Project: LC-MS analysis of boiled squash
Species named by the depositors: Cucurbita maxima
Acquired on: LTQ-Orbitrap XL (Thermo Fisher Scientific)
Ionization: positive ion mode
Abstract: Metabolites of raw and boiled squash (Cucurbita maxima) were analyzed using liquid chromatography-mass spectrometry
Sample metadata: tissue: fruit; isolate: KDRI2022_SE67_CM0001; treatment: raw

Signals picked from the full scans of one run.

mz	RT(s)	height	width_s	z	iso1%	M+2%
545.181	1426	8.4e4	8	-	-	-
1047.520	1426	8.2e4	10	2	113	-
241.203	1427	6.9e5	8	2	30	-
481.400	1427	3.2e5	8	1	26	-
441.209	1427	1.3e5	8	-	-	-
257.175	1429	5.9e5	8	1	15	-
436.254	1429	4.6e5	8	1	21	-
419.227	1429	4.5e5	8	1	23	-
464.285	1429	4.1e5	8	1	24	-
476.249	1429	1.9e5	8	1	23	-
504.280	1429	7.8e4	10	1	35	-
296.243	1429	7.6e4	27	-	-	-
687.263	1429	7.3e4	8	1	33	-
231.159	1431	2.2e5	8	1	11	-
656.328	1431	1.4e5	8	1	49	-
158.003	1434	6.9e5	12	-	-	-
440.249	1434	1.7e5	8	1	21	-
468.280	1434	7.5e4	7	-	-	-
416.191	1437	3.3e5	8	1	16	-
393.115	1437	8.2e4	7	-	-	-
667.297	1439	7.3e5	8	1	38	6
712.355	1439	6.6e5	8	1	36	6
689.279	1439	1.2e5	8	1	40	-
102.128	1442	5.6e5	35	-	-	-
451.157	1444	4.1e5	10	1	21	-
307.102	1444	3.3e5	8	1	13	-
289.092	1444	2.7e5	10	1	10	-
499.139	1444	9.4e4	10	-	-	-
490.089	1444	7.3e4	6	-	-	-
724.355	1445	3.8e5	10	1	36	10
701.279	1445	2.8e5	8	1	31	-
163.060	1445	9.5e4	10	-	-	-
146.980	1449	3.2e5	523	-	-	-
450.233	1450	1.9e5	8	1	16	-
478.264	1450	1.1e5	12	1	27	-
253.143	1450	1.0e5	8	-	-	-
271.154	1450	9.6e4	7	-	-	-
392.228	1452	2.8e5	8	1	16	-
490.228	1452	2.7e5	10	1	24	-
235.175	1452	2.0e5	51	-	-	-
235.185	1452	1.8e5	27	-	-	-
558.254	1452	1.7e5	8	1	38	-
534.197	1452	1.5e5	8	1	27	-
518.259	1452	1.4e5	10	1	27	-
473.202	1452	1.2e5	10	1	23	-
526.218	1452	9.3e4	8	1	27	-
420.259	1452	7.6e4	8	-	-	-
410.144	1454	1.6e5	8	1	20	-
427.171	1454	1.5e5	8	1	18	-
235.174	1454	1.5e5	30	-	-	-
455.202	1454	7.6e4	8	-	-	-
485.213	1455	2.9e5	7	1	20	-
468.186	1455	2.6e5	8	1	23	-
689.279	1455	1.6e5	8	1	31	-
366.176	1455	1.2e5	8	-	-	-
513.244	1455	1.2e5	8	1	29	-
500.249	1457	7.0e5	7	1	25	3
303.159	1457	4.1e5	9	1	17	-
528.280	1457	3.7e5	7	1	26	-
483.222	1457	1.8e5	9	1	27	-
221.081	1457	1.7e5	9	-	-	-
321.169	1457	7.8e4	7	-	-	-
505.204	1457	7.4e4	8	1	25	-
158.003	1459	7.1e5	35	-	-	-
424.218	1461	6.9e5	9	1	19	-
452.249	1461	3.2e5	9	1	21	-
389.180	1461	2.9e5	7	1	16	-
429.173	1461	7.8e4	9	-	-	-
307.102	1461	7.7e4	9	-	-	-
428.249	1462	2.2e5	9	1	17	-
231.159	1462	1.9e5	9	1	13	-
383.206	1462	1.2e5	9	1	17	-
247.201	1464	1.3e5	9	-	-	-
202.144	1464	1.2e5	9	-	-	-
249.169	1464	8.5e4	9	-	-	-
536.285	1467	7.4e4	8	-	-	-
476.249	1469	1.7e5	10	1	22	-
515.249	1469	1.5e5	8	1	23	-
479.189	1471	1.6e5	15	1	26	-
762.318	1471	1.3e5	8	1	36	-
448.218	1471	8.2e4	8	-	-	-
235.189	1471	8.2e4	8	1	15	-
102.128	1472	5.8e5	32	-	-	-
484.275	1472	2.6e5	11	1	20	-
512.306	1472	1.6e5	11	1	28	-
445.204	1476	2.6e5	10	1	22	-
295.102	1476	2.2e5	8	-	-	-
1021.523	1476	7.6e4	8	2	96	-
862.464	1476	7.3e4	6	-	-	-
392.228	1477	1.1e5	10	1	19	-
420.259	1477	1.0e5	8	-	-	-
213.148	1477	9.9e4	7	-	-	-
474.233	1477	8.3e4	34	-	-	-
102.128	1479	4.7e5	7	-	-	-
146.980	1479	3.3e5	33	-	-	-
455.191	1481	7.2e5	8	1	24	-
500.249	1481	2.0e5	8	1	28	-
209.117	1481	1.4e5	8	-	-	-
415.196	1481	1.3e5	8	-	-	-
321.144	1482	8.1e4	8	-	-	-
